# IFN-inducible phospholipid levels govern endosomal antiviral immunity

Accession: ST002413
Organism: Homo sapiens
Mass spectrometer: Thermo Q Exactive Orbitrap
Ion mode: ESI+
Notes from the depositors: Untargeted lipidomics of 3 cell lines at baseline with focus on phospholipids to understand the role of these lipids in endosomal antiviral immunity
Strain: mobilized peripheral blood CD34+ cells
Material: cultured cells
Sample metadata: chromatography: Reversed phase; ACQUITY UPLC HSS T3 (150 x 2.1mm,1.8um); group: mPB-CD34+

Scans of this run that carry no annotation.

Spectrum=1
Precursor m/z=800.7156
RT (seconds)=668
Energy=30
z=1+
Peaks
(60.082, 43)
(102.128, 999)
(103.131, 67)
//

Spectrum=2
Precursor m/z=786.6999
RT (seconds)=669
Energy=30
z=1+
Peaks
(88.113, 999)
(89.116, 56)
(184.073, 180)
//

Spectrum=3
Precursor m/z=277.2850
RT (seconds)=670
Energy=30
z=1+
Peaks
(57.071, 277)
(98.976, 566)
(116.986, 256)
(132.138, 394)
(146.154, 925)
(149.023, 999)
(176.983, 576)
(177.018, 224)
(194.994, 208)
(195.989, 243)
//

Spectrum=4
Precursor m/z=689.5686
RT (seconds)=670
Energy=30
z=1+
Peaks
(57.071, 742)
(59.061, 760)
(69.075, 318)
(92.075, 428)
(92.080, 530)
(95.086, 571)
(109.102, 486)
(117.859, 342)
(686.612, 416)
(689.568, 999)
//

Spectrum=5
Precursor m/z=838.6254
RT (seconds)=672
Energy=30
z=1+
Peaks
(59.061, 624)
(71.086, 447)
(92.078, 775)
(184.073, 918)
(268.978, 474)
(518.798, 383)
(521.256, 452)
(761.499, 470)
(773.539, 999)
(774.541, 832)
//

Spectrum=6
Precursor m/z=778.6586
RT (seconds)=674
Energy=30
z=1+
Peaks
(227.022, 409)
(239.058, 589)
(240.059, 145)
(243.017, 447)
(255.053, 613)
(271.048, 999)
(272.049, 189)
(273.045, 121)
(289.057, 138)
(491.337, 140)
//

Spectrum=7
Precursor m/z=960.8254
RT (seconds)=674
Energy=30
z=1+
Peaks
(92.077, 999)
(95.086, 255)
(218.944, 305)
(225.006, 293)
(339.093, 397)
(396.250, 290)
(515.802, 305)
//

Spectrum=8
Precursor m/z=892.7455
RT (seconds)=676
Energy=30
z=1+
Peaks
(92.077, 551)
(184.074, 159)
(339.093, 999)
(340.094, 267)
(341.106, 236)
(395.657, 124)
(591.371, 175)
//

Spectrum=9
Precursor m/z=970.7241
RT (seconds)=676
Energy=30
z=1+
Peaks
(92.075, 819)
(96.882, 315)
(180.128, 352)
(300.996, 344)
(358.991, 999)
(387.024, 349)
(402.070, 390)
(679.498, 402)
(820.873, 437)
//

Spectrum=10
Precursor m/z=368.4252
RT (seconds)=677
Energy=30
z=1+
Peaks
(57.071, 128)
(59.061, 138)
(71.086, 102)
(81.070, 110)
(92.078, 183)
(101.060, 94)
(111.044, 177)
(129.055, 240)
(147.064, 96)
(368.425, 999)
//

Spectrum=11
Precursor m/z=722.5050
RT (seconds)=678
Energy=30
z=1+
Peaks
(57.071, 440)
(59.061, 999)
(71.086, 494)
(89.060, 782)
(183.174, 461)
(466.342, 463)
(477.797, 415)
(510.336, 410)
(612.380, 420)
(694.844, 438)
//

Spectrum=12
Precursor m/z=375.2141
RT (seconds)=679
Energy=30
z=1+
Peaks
(59.061, 999)
(88.907, 356)
(92.988, 399)
(327.325, 490)
(365.913, 406)
(375.211, 504)
//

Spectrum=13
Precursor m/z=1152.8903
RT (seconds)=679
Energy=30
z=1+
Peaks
(92.076, 999)
(179.831, 384)
(358.865, 389)
(759.081, 403)
(957.226, 440)
(985.750, 770)
(986.739, 802)
(987.760, 538)
(1076.761, 485)
(1077.724, 407)
//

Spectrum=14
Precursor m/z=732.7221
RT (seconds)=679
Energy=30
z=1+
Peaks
(59.061, 468)
(60.045, 999)
(71.086, 368)
(95.086, 383)
(101.026, 330)
(102.985, 399)
(120.996, 660)
(184.073, 814)
//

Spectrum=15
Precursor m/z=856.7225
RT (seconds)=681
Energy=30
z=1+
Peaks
(67.055, 424)
(71.086, 469)
(81.070, 492)
(92.076, 539)
(95.086, 905)
(123.117, 287)
(184.073, 999)
(509.675, 280)
(631.912, 288)
(773.549, 434)
//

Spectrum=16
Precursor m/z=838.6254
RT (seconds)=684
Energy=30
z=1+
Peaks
(92.075, 516)
(92.080, 339)
(184.073, 391)
(268.978, 438)
(293.187, 293)
(762.502, 290)
(773.538, 999)
(774.542, 581)
(775.547, 335)
(798.071, 311)
//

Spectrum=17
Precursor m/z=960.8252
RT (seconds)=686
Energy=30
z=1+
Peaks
(71.086, 800)
(85.102, 566)
(92.077, 999)
(221.878, 480)
(243.016, 569)
(255.015, 539)
(257.754, 471)
(339.094, 540)
(501.729, 549)
(510.573, 543)
//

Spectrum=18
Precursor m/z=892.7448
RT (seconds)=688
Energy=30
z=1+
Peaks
(92.075, 151)
(170.154, 97)
(311.061, 281)
(339.093, 999)
(340.093, 235)
(341.108, 157)
(342.107, 88)
(355.089, 120)
(591.373, 120)
(593.382, 125)
//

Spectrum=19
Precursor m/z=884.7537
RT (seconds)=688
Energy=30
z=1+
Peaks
(67.055, 390)
(71.086, 565)
(81.071, 460)
(90.992, 292)
(95.086, 999)
(109.101, 350)
(152.866, 270)
(184.073, 423)
(418.728, 314)
//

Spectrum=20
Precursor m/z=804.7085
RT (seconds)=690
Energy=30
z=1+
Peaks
(59.061, 999)
(81.071, 660)
(92.077, 905)
(121.101, 359)
(184.074, 654)
(239.059, 576)
(271.049, 841)
(621.827, 390)
(628.268, 363)
(786.312, 353)
//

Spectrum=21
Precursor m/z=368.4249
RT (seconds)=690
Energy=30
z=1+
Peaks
(57.071, 159)
(59.061, 237)
(71.086, 206)
(92.074, 130)
(92.079, 245)
(101.060, 146)
(102.128, 184)
(111.044, 291)
(129.055, 330)
(368.426, 999)
//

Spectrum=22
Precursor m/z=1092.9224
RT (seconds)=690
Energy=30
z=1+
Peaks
(92.078, 164)
(268.978, 999)
(270.994, 365)
(286.988, 292)
(289.005, 208)
(299.025, 208)
(809.035, 166)
(997.784, 303)
(998.792, 480)
(999.789, 211)
//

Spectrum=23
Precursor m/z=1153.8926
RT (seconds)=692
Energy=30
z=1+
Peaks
(171.912, 539)
(249.970, 523)
(255.056, 509)
(353.265, 535)
(435.382, 591)
(986.752, 692)
(987.757, 999)
(1076.773, 719)
//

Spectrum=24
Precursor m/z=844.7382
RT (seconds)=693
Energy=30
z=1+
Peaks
(59.061, 418)
(67.055, 490)
(81.070, 388)
(92.079, 672)
(105.915, 373)
(120.921, 356)
(121.101, 490)
(184.074, 999)
(536.938, 364)
(612.472, 431)
//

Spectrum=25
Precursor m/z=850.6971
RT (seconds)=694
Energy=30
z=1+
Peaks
(146.810, 193)
(146.965, 216)
(294.112, 220)
(297.045, 265)
(311.059, 999)
(313.076, 254)
(327.056, 295)
(420.991, 221)
(425.455, 220)
(481.900, 252)
//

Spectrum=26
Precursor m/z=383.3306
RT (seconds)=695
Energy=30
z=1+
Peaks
(59.061, 344)
(81.071, 311)
(127.857, 161)
(329.954, 217)
(383.329, 999)
//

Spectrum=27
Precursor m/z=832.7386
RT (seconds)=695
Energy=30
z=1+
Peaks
(67.055, 430)
(81.071, 740)
(92.076, 862)
(95.086, 999)
(121.101, 675)
(123.117, 616)
(149.132, 450)
(184.073, 707)
(547.473, 430)
(561.484, 895)
//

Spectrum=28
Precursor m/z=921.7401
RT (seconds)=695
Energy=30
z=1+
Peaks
(66.008, 712)
(92.076, 771)
(95.086, 806)
(170.154, 948)
(179.105, 799)
(427.909, 921)
(522.800, 999)
(531.330, 903)
(617.487, 967)
(717.780, 895)
//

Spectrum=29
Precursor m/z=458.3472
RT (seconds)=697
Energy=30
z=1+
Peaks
(59.061, 999)
(89.060, 971)
(92.079, 640)
(160.026, 548)
(216.045, 563)
(275.148, 561)
//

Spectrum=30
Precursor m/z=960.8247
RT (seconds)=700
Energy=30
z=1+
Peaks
(71.087, 639)
(75.928, 594)
(89.018, 566)
(92.092, 500)
(255.017, 641)
(322.378, 606)
(339.090, 999)
(457.246, 615)
(691.510, 809)
//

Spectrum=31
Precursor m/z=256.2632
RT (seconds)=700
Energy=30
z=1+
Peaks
(58.066, 323)
(63.033, 244)
(71.086, 395)
(92.077, 889)
(111.036, 245)
(140.105, 263)
(152.938, 412)
(171.944, 999)
(256.263, 842)
//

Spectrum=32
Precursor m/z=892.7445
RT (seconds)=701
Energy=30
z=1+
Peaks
(176.091, 107)
(311.060, 168)
(329.896, 129)
(339.093, 999)
(340.094, 360)
(341.111, 229)
(355.085, 193)
(358.946, 149)
//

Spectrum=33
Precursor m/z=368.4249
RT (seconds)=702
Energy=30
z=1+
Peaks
(55.055, 181)
(59.061, 209)
(63.983, 191)
(71.086, 213)
(97.102, 177)
(102.128, 357)
(129.055, 491)
(199.082, 218)
(368.423, 999)
//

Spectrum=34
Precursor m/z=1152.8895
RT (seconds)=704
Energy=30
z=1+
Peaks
(92.078, 874)
(284.163, 359)
(458.759, 403)
(566.595, 399)
(612.060, 416)
(682.891, 442)
(748.499, 406)
(985.750, 693)
(986.748, 999)
(987.744, 516)
//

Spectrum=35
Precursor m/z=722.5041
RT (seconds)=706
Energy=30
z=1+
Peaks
(56.015, 374)
(56.992, 343)
(59.061, 534)
(80.876, 491)
(89.060, 999)
(274.940, 447)
(522.258, 486)
(614.909, 532)
(646.997, 564)
//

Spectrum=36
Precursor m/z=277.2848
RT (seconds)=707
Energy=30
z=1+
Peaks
(57.071, 258)
(98.976, 250)
(116.986, 136)
(132.138, 237)
(146.154, 563)
(149.023, 999)
(153.967, 128)
(176.983, 263)
(194.993, 111)
(195.989, 134)
//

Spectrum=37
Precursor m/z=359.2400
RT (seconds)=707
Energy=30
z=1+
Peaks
(56.908, 253)
(59.061, 254)
(182.948, 233)
(312.080, 276)
(359.240, 999)
//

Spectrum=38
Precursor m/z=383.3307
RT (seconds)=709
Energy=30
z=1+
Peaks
(55.944, 224)
(59.061, 363)
(71.085, 207)
(92.078, 431)
(136.940, 293)
(161.867, 218)
(235.063, 238)
(244.949, 268)
(383.330, 999)
//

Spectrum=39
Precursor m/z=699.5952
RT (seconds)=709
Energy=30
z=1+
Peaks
(55.019, 539)
(57.071, 488)
(71.086, 712)
(97.101, 468)
(105.001, 999)
(143.016, 878)
(328.773, 322)
(349.777, 338)
(388.857, 343)
(476.146, 357)
//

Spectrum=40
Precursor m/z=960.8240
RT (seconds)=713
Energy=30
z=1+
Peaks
(92.078, 999)
(115.993, 724)
(254.302, 695)
(356.768, 695)
//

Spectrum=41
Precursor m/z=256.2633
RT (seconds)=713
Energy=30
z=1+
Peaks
(57.071, 225)
(92.076, 610)
(95.086, 323)
(99.934, 244)
(109.101, 289)
(140.104, 500)
(171.105, 310)
(171.945, 440)
(256.263, 999)
//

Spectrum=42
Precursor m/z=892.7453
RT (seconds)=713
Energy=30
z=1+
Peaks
(88.077, 191)
(88.113, 202)
(104.014, 170)
(121.049, 178)
(194.152, 179)
(339.094, 999)
(340.094, 353)
(341.106, 246)
(472.139, 209)
//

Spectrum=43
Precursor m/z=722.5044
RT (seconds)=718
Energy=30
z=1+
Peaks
(57.071, 999)
(77.089, 398)
(97.102, 548)
(133.086, 639)
(145.153, 568)
(175.814, 492)
(479.039, 563)
//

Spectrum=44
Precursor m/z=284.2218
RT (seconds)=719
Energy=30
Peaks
(69.071, 427)
(83.086, 558)
(95.087, 464)
(97.101, 643)
(133.101, 406)
(203.179, 473)
(226.181, 449)
(249.185, 999)
(266.211, 389)
(284.221, 654)
//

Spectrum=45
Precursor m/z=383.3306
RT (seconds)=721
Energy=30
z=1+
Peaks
(53.065, 222)
(59.061, 307)
(81.071, 221)
(90.962, 193)
(92.077, 394)
(95.086, 230)
(186.779, 229)
(383.332, 999)
//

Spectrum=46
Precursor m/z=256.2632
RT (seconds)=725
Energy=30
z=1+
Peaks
(57.071, 387)
(58.066, 483)
(81.071, 625)
(92.074, 604)
(92.079, 594)
(171.944, 770)
(173.942, 465)
(200.907, 393)
(254.246, 413)
(256.263, 999)
//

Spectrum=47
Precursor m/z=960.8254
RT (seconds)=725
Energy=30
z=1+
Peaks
(148.965, 924)
(168.025, 767)
(267.154, 867)
(452.015, 877)
(694.544, 885)
(707.214, 858)
(719.370, 911)
(724.963, 999)
//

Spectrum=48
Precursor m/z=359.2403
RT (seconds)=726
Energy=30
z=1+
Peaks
(59.061, 260)
(92.078, 588)
(111.953, 300)
(307.262, 280)
(359.240, 999)
//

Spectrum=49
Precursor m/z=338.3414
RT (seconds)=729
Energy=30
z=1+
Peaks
(57.071, 918)
(69.071, 936)
(71.086, 484)
(83.086, 999)
(95.086, 687)
(97.102, 979)
(109.101, 828)
(114.092, 525)
(319.124, 456)
(338.341, 625)
//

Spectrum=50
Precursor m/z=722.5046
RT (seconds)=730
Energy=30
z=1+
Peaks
(66.973, 389)
(71.086, 385)
(75.958, 394)
(89.060, 973)
(92.077, 999)
(306.329, 402)
(601.252, 443)
(605.396, 448)
(605.501, 592)
//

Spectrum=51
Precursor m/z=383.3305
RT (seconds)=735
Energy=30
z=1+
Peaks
(59.061, 496)
(61.909, 223)
(71.086, 235)
(92.080, 288)
(97.066, 324)
(136.940, 317)
(191.048, 273)
(383.330, 999)
//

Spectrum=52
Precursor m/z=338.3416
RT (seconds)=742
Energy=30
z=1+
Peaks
(57.071, 591)
(59.061, 522)
(69.071, 999)
(81.071, 636)
(83.086, 777)
(92.079, 782)
(95.086, 540)
(97.102, 860)
(109.102, 653)
(338.339, 577)
//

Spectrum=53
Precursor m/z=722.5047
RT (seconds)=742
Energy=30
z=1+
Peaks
(59.061, 441)
(89.060, 999)
(91.882, 444)
(92.078, 453)
(118.141, 443)
(123.830, 445)
(125.010, 416)
(191.003, 477)
//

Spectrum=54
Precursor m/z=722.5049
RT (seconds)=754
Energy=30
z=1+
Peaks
(59.061, 588)
(89.060, 827)
(92.078, 999)
(133.086, 591)
(289.133, 393)
(327.194, 382)
(570.690, 420)
(676.453, 392)
//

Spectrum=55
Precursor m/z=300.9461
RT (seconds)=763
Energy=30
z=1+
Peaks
(59.061, 999)
(92.079, 111)
(102.092, 272)
(136.940, 272)
(164.991, 99)
(240.231, 527)
//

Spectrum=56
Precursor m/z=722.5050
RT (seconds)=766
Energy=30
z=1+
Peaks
(59.061, 999)
(89.060, 922)
(104.035, 552)
(115.144, 602)
(193.188, 557)
(242.900, 519)
(453.323, 562)
//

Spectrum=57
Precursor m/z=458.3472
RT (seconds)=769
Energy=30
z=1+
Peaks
(59.061, 999)
(88.113, 402)
(109.101, 273)
(127.966, 314)
(128.031, 296)
(170.098, 298)
//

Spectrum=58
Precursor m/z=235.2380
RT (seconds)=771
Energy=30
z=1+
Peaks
(118.123, 999)
(119.126, 74)
(132.138, 76)
//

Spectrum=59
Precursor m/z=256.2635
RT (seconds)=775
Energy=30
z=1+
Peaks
(50.929, 245)
(58.066, 481)
(59.061, 999)
(256.263, 821)
//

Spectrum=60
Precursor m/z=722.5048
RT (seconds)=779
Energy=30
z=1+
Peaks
(56.917, 282)
(59.061, 999)
(62.910, 343)
(67.018, 344)
(71.981, 309)
(80.048, 338)
(89.060, 470)
(188.029, 361)
(355.009, 362)
//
